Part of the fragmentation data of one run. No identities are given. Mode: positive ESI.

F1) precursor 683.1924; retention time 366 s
147.0794 12
258.1059 7
276.1076 7
310.1027 11
421.1348 8
439.1489 15
455.1623 8
567.2119 7
622.0281 100
623.0308 7

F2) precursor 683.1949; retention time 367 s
181.0591 7
244.1327 8
259.0905 9
261.1279 7
276.1332 8
379.1150 7
421.1427 11
540.0007 8
622.0295 100
623.0391 15

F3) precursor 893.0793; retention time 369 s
167.0352 16
186.0747 16
197.0458 23
204.0863 23
230.1135 67
274.0900 100
292.1020 50
594.3242 14
728.3896 13
838.4565 11

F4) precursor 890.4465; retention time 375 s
186.0748 10
204.0841 22
230.1145 67
231.1223 16
274.0933 100
275.0976 14
292.1037 35
344.1833 15
594.3328 17
728.3979 10

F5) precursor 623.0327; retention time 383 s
331.9539 11
393.9704 20
413.9772 14
415.9728 15
455.9876 19
475.9937 24
477.9888 41
540.0052 100
558.0160 32
623.0316 100

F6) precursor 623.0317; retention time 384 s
393.9708 20
413.9756 14
415.9731 12
455.9872 20
475.9933 22
477.9891 38
540.0059 100
541.0079 11
558.0175 32
623.0325 92

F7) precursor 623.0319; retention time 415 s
393.9706 19
413.9774 13
415.9724 13
455.9865 19
475.9927 22
477.9888 37
540.0057 93
541.0084 11
558.0167 31
623.0312 100

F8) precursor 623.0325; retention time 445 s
393.9711 22
413.9767 14
415.9730 13
455.9867 20
475.9923 23
477.9887 41
540.0052 100
541.0085 12
558.0154 32
623.0310 97

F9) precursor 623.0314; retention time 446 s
393.9710 22
413.9773 16
415.9729 16
455.9878 23
475.9935 24
477.9890 42
540.0060 100
541.0099 12
558.0162 32
623.0322 95

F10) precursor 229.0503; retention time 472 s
115.9708 59
124.0853 74
125.0849 39
128.0816 45
143.0508 40
148.0832 49
149.0825 100
157.0772 39
189.1106 50
202.2227 42

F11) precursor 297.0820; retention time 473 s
225.0423 33
227.0288 7
265.0215 12
266.0204 8
266.9989 59
267.9989 17
281.0504 22
283.0304 100
284.0295 30
285.0289 18

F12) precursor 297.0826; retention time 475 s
225.0433 34
226.0421 6
248.9886 9
265.0184 19
266.9984 56
267.9994 12
281.0504 20
283.0306 100
284.0298 31
285.0234 22

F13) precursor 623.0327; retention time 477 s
331.9533 13
393.9706 22
413.9753 15
415.9721 15
455.9865 22
475.9937 21
477.9893 38
540.0056 100
558.0166 34
623.0317 88

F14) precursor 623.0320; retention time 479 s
393.9698 20
413.9767 14
415.9730 14
455.9879 18
475.9937 25
477.9900 39
540.0055 100
541.0096 12
558.0162 33
623.0322 97

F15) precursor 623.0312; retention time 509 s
393.9685 23
413.9754 16
415.9721 15
455.9857 21
475.9933 24
477.9888 40
540.0048 100
541.0087 12
558.0159 33
623.0308 92

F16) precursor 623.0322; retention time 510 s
331.9537 13
393.9726 21
413.9769 18
415.9720 13
455.9889 19
475.9947 24
477.9921 38
540.0074 100
558.0177 32
623.0326 89

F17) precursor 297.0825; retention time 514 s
225.0425 26
227.0266 11
265.0234 16
266.9977 70
268.0006 17
281.0502 12
283.0305 100
284.0309 22
285.0279 17
295.1547 7

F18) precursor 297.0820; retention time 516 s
96.9960 8
172.0885 13
195.0637 10
225.0401 10
265.0152 9
266.9973 35
282.0576 9
283.0310 100
284.0280 16
285.0318 12

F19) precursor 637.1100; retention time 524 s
179.0615 7
241.0846 6
293.1278 6
296.2643 7
301.1314 8
305.0185 6
321.2517 6
544.0590 7
619.1183 7
637.1125 100

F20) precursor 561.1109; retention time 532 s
141.0948 6
195.1126 6
225.0431 6
233.1538 7
256.1161 6
282.2772 9
286.0140 7
310.3030 12
357.0640 13
561.1092 100

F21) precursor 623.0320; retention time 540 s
393.9714 20
413.9787 13
415.9741 14
455.9882 19
475.9947 23
477.9892 41
540.0062 100
541.0091 13
558.0175 32
623.0322 99

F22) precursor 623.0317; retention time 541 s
393.9708 22
413.9776 15
415.9717 15
455.9868 20
475.9927 23
477.9888 43
540.0053 100
541.0078 12
558.0154 33
623.0309 91

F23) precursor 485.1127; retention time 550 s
223.0635 11
225.0454 18
226.0430 12
227.0397 30
228.0367 9
299.0618 12
300.0625 20
301.0576 29
302.0546 6
485.1137 100

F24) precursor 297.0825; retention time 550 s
225.0439 53
226.0402 12
228.0181 11
250.1549 12
265.0162 9
266.9975 61
281.0549 10
283.0320 100
284.0291 22
285.0260 27

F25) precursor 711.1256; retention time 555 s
224.0650 9
225.0612 6
244.1279 7
287.0166 8
358.0716 8
359.0485 6
361.0276 10
418.0312 7
707.4980 10
711.1317 100

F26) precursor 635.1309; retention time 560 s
223.0603 13
225.0565 5
299.0572 7
301.0569 11
326.0749 5
356.0652 11
357.0782 11
362.0276 7
633.3701 5
635.1279 100

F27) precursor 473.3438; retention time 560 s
132.1002 7
147.1171 5
164.1087 4
167.0301 3
178.0990 3
209.0764 5
252.9541 7
263.1027 3
325.0961 4
473.3435 100

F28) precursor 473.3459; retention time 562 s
145.0017 7
165.0621 8
191.0504 6
192.9839 8
214.0910 6
247.1234 6
341.1807 5
400.1961 6
473.3450 100

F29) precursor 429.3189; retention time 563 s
109.1029 9
137.0083 11
137.0671 9
155.0159 11
171.0136 40
182.1281 14
315.1181 9
319.2986 9
387.1903 18
429.3187 100

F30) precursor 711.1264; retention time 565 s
223.0626 10
224.0666 7
299.0639 7
344.9933 6
356.0724 6
357.0695 5
359.0472 7
360.0310 6
361.0255 9
711.1295 100

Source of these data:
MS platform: maXis
Run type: blank
Title: C.acnes and S.aureus BHI coculture
Accession: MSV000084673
